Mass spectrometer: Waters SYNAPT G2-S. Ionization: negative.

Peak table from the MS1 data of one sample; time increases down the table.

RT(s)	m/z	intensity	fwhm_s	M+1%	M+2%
225	400.169	9.2e2	43	-	-
225	235.099	9.2e2	28	-	-
225	411.126	8.6e2	52	-	-
225	392.180	8.3e2	17	-	-
225	353.033	7.0e2	16	-	-
225	464.156	5.7e2	33	-	-
225	471.087	4.4e2	28	-	-
225	280.118	3.3e2	28	-	-
225	497.108	3.0e2	45	-	-
230	437.107	1.6e3	48	-	-
230	239.129	1.5e3	20	-	-
230	335.134	1.3e3	15	-	-
230	283.118	1.1e3	48	-	-
230	222.973	8.8e2	12	-	-
230	291.087	7.0e2	20	-	-
230	467.116	6.2e2	36	-	-
230	403.121	5.7e2	32	-	-
230	103.003	4.8e2	36	-	-
230	114.027	4.0e2	20	-	-
230	493.209	2.9e2	25	-	-
233	119.050	1.5e3	33	-	-
233	229.144	1.5e3	20	-	-
233	393.211	9.3e2	28	-	-
233	421.111	9.0e2	65	-	-
233	349.185	5.8e2	76	-	-
233	297.133	5.7e2	20	-	-
233	461.201	4.7e2	40	-	-
233	384.934	3.5e2	52	-	-
233	397.858	2.6e2	56	-	-
237	453.139	1.7e3	25	-	-
237	563.093	1.1e3	12	-	-
237	291.124	5.1e2	28	-	-
237	157.014	3.2e2	16	-	-
237	149.907	2.6e2	25	-	-
241	387.075	1.5e3	20	-	-
241	269.102	8.9e2	25	-	-
241	311.022	6.4e2	61	-	-
241	617.104	6.4e2	28	-	-
241	407.134	6.0e2	32	-	-
241	131.035	5.6e2	90	-	-
241	445.080	4.3e2	16	-	-
241	334.132	3.7e2	73	-	-
241	186.929	3.6e2	60	-	-
241	432.195	3.2e2	56	-	-
241	310.929	3.1e2	43	-	-
245	341.033	1.7e3	28	-	-
245	343.085	1.3e3	16	-	-
245	287.150	1.1e3	32	-	-
245	316.947	7.7e2	52	-	-
245	355.157	6.5e2	25	-	-
245	254.926	4.0e2	72	-	-
245	273.170	2.9e2	20	-	-
250	242.997	1.6e3	25	-	-
250	540.210	1.5e3	23	-	-
250	339.053	1.1e3	32	-	-
250	251.129	4.4e2	40	-	-
250	607.238	3.9e2	40	-	-
250	265.143	3.6e2	45	-	-
253	287.022	1.0e3	16	-	-
253	311.113	6.1e2	28	-	-
253	491.153	6.0e2	12	-	-
253	378.917	3.3e2	28	-	-
258	539.248	1.7e3	33	-	-
258	401.181	1.6e3	28	-	-
258	169.086	1.6e3	25	-	-
258	167.071	1.2e3	37	-	-
258	532.147	1.1e3	16	-	-
261	283.027	1.7e3	23	-	-
261	431.190	1.7e3	28	-	-
261	428.197	1.1e3	28	-	-
261	341.123	1.1e3	41	-	-
261	235.061	7.3e2	20	-	-
261	455.154	5.8e2	12	-	-
261	477.135	3.2e2	28	-	-
265	153.092	1.3e3	36	-	-
265	473.184	5.4e2	25	-	-
265	445.174	3.5e2	37	-	-
270	225.113	6.1e2	28	-	-
273	491.079	6.2e2	24	-	-
278	441.171	1.5e3	17	-	-
278	430.215	7.0e2	28	-	-
278	527.081	4.4e2	32	-	-
281	616.278	1.5e3	25	-	-
286	363.165	1.7e3	15	-	-
286	273.170	1.3e3	15	-	-
286	313.038	9.1e2	23	-	-
286	341.030	4.2e2	20	-	-
286	473.103	3.7e2	84	-	-
286	262.111	3.3e2	28	-	-
286	397.002	2.8e2	64	-	-
286	163.941	2.3e2	33	-	-
290	403.196	1.7e3	25	-	-
290	201.113	1.1e3	20	-	-
290	512.060	1.1e3	28	-	-
290	405.111	1.0e3	32	-	-
290	630.027	5.9e2	33	-	-
290	486.076	5.4e2	48	-	-
290	558.062	4.8e2	32	-	-
293	475.111	1.6e3	12	-	-
293	580.045	8.5e2	36	-	-
293	457.167	5.4e2	25	-	-
293	487.086	4.0e2	23	-	-
298	137.097	8.8e2	25	-	-
298	102.957	2.7e2	49	-	-
298	248.900	2.5e2	43	-	-
298	514.890	2.3e2	48	-	-
301	316.947	1.0e3	44	-	-
301	247.028	8.9e2	16	-	-
301	545.199	4.6e2	33	-	-
301	377.178	4.2e2	28	-	-
301	447.181	4.1e2	32	-	-
301	521.161	2.8e2	44	-	-
301	240.905	2.2e2	16	-	-
306	219.064	1.5e3	28	-	-
306	195.913	1.0e3	113	-	-
306	253.107	9.4e2	20	-	-
306	447.186	8.7e2	32	-	-
306	378.917	5.2e2	56	-	-
306	397.859	3.4e2	68	-	-
306	304.913	3.2e2	53	-	-
306	352.852	2.3e2	48	-	-
306	162.893	1.5e2	31	-	-
309	130.966	1.6e3	174	-	-
309	333.092	8.6e2	16	-	-
309	301.070	5.1e2	28	-	-
309	445.169	4.7e2	40	-	-
309	411.147	4.6e2	15	-	-
309	297.900	2.5e2	20	-	-
309	471.149	2.4e2	28	-	-
314	393.081	1.2e3	12	-	-
314	272.096	1.2e3	12	-	-
314	497.237	9.2e2	15	-	-
314	180.972	8.1e2	33	-	-
314	239.091	6.9e2	23	-	-
314	274.174	4.4e2	25	-	-
314	452.921	3.5e2	60	-	-
318	407.191	1.7e3	16	-	-
318	396.111	9.7e2	12	37	-
318	429.137	9.5e2	28	-	-
318	310.930	5.8e2	51	-	-
318	515.059	4.9e2	28	-	-
318	339.018	4.7e2	20	-	-
318	254.926	4.3e2	56	-	-
318	167.919	3.4e2	48	-	-
318	203.070	3.2e2	44	-	-
318	274.884	2.5e2	35	-	-
318	158.978	2.0e2	48	-	-
318	179.056	2.0e2	20	-	-
321	186.929	4.4e2	81	-	-
321	317.880	4.2e2	48	-	-
321	407.849	3.3e2	15	-	-
321	149.907	3.2e2	68	-	-
321	329.873	2.7e2	36	-	-
326	427.157	1.5e3	16	-	-
326	235.926	1.4e3	113	-	-
326	273.042	9.4e2	25	-	-
326	205.086	9.4e2	16	-	-
326	207.931	4.6e2	96	-	-
326	146.938	4.6e2	53	-	-
329	248.960	1.7e3	56	-	-
329	207.066	1.1e3	13	-	-
329	151.923	1.1e3	68	-	-
329	180.973	8.9e2	12	-	-
329	101.941	8.9e2	117	-	-
329	242.943	8.7e2	68	-	-
329	367.012	8.2e2	12	-	-
329	451.157	7.8e2	23	-	-
329	146.961	7.4e2	93	-	-
329	283.050	5.0e2	28	-	-
329	357.053	3.4e2	40	-	-
329	365.886	2.9e2	28	-	-
329	371.900	2.6e2	48	-	-
334	289.066	7.0e2	32	-	-
334	243.879	6.1e2	84	-	-
334	384.934	4.4e2	68	-	-
337	219.065	1.0e3	45	-	-
337	207.102	2.7e2	32	-	-
342	451.122	1.5e3	28	-	-
342	471.186	1.2e3	28	-	-
342	435.127	1.1e3	25	-	-
342	265.106	1.1e3	52	-	-
342	423.127	9.3e2	37	-	-
342	391.159	6.7e2	41	-	-
342	344.018	2.6e2	28	-	-
346	437.143	1.5e3	28	-	-
346	289.885	8.1e2	64	-	-
346	181.086	7.8e2	28	-	-
349	297.042	1.4e3	12	-	-
354	245.139	1.7e3	12	-	-
354	429.072	7.3e2	12	-	-
354	343.174	7.1e2	25	-	-
357	409.147	1.6e3	21	-	-
357	435.190	6.5e2	32	-	-
357	455.195	6.2e2	37	-	-
357	493.168	5.7e2	37	-	-
357	369.064	4.5e2	35	-	-
357	209.117	4.4e2	25	-	-
357	461.202	4.4e2	48	-	-
357	449.236	4.1e2	37	-	-
357	529.134	3.7e2	36	-	-
